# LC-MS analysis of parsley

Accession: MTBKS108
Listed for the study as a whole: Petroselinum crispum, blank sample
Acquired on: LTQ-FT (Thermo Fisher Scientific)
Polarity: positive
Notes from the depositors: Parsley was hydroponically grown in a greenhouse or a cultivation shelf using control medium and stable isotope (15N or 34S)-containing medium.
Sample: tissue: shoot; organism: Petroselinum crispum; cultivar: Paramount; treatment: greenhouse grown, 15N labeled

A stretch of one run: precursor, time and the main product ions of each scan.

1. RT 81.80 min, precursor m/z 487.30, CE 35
325.11 ; intensité 2 | 341.05 ; intensité 2 | 345.72 ; intensité 6 | 355.09 ; intensité 3 | 375.23 ; intensité 49 | 402.23 ; intensité 3 | 409.20 ; intensité 2 | 431.13 ; intensité 100
441.13 ; intensité 4 | 442.11 ; intensité 2 | 469.23 ; intensité 14 | 470.35 ; intensité 3

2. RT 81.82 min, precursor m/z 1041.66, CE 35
503.38 ; intensité 32 | 521.30 ; intensité 100 | 535.39 ; intensité 8 | 625.31 ; intensité 6

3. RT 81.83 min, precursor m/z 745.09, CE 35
281.24 ; intensité 15 | 369.38 ; intensité 23 | 381.00 ; intensité 14 | 443.07 ; intensité 16 | 460.42 ; intensité 27 | 461.28 ; intensité 14 | 520.09 ; intensité 13 | 523.36 ; intensité 19
543.57 ; intensité 40 | 547.50 ; intensité 14 | 573.52 ; intensité 14 | 597.49 ; intensité 13 | 605.69 ; intensité 14 | 642.33 ; intensité 21 | 672.26 ; intensité 13 | 700.58 ; intensité 13
703.92 ; intensité 100 | 726.29 ; intensité 56

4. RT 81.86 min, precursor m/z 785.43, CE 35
605.34 ; intensité 4 | 606.40 ; intensité 23 | 623.60 ; intensité 35 | 624.36 ; intensité 100 | 768.47 ; intensité 4

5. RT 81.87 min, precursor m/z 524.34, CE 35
185.09 ; intensité 11 | 186.17 ; intensité 7 | 187.13 ; intensité 7 | 504.26 ; intensité 4 | 506.36 ; intensité 100

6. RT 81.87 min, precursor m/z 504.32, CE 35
163.08 ; intensité 3 | 164.08 ; intensité 2 | 443.53 ; intensité 24 | 444.29 ; intensité 100 | 486.40 ; intensité 3 | 487.15 ; intensité 5

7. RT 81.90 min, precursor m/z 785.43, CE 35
605.38 ; intensité 3 | 606.33 ; intensité 16 | 623.54 ; intensité 23 | 624.48 ; intensité 100 | 768.57 ; intensité 2

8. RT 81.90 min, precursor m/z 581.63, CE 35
364.03 ; intensité 23 | 365.94 ; intensité 28 | 381.43 ; intensité 43 | 383.23 ; intensité 31 | 399.01 ; intensité 36 | 409.38 ; intensité 39 | 415.30 ; intensité 28 | 437.31 ; intensité 43
451.32 ; intensité 48 | 521.29 ; intensité 24 | 523.36 ; intensité 61 | 535.30 ; intensité 57 | 545.17 ; intensité 71 | 551.47 ; intensité 27 | 553.64 ; intensité 27 | 563.29 ; intensité 100
564.10 ; intensité 36 | 564.87 ; intensité 30

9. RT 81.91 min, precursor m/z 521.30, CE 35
185.01 ; intensité 32 | 503.28 ; intensité 100

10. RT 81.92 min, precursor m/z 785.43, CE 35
606.50 ; intensité 18 | 623.55 ; intensité 33 | 624.39 ; intensité 100 | 768.31 ; intensité 3

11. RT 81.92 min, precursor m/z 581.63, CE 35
291.18 ; intensité 20 | 339.22 ; intensité 12 | 347.61 ; intensité 13 | 377.49 ; intensité 13 | 409.16 ; intensité 13 | 413.05 ; intensité 17 | 439.31 ; intensité 31 | 473.13 ; intensité 14
475.27 ; intensité 14 | 481.33 ; intensité 15 | 493.39 ; intensité 29 | 502.26 ; intensité 18 | 535.45 ; intensité 17 | 537.17 ; intensité 23 | 551.35 ; intensité 31 | 552.55 ; intensité 14
563.16 ; intensité 100 | 563.81 ; intensité 31

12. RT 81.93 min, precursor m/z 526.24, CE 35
317.06 ; intensité 23 | 323.41 ; intensité 34 | 327.29 ; intensité 51 | 336.08 ; intensité 36 | 338.27 ; intensité 20 | 364.22 ; intensité 31 | 369.76 ; intensité 27 | 384.19 ; intensité 21
391.27 ; intensité 37 | 398.42 ; intensité 25 | 409.27 ; intensité 22 | 435.27 ; intensité 26 | 437.87 ; intensité 20 | 484.93 ; intensité 30 | 491.35 ; intensité 62 | 507.23 ; intensité 43
508.33 ; intensité 100 | 509.30 ; intensité 98
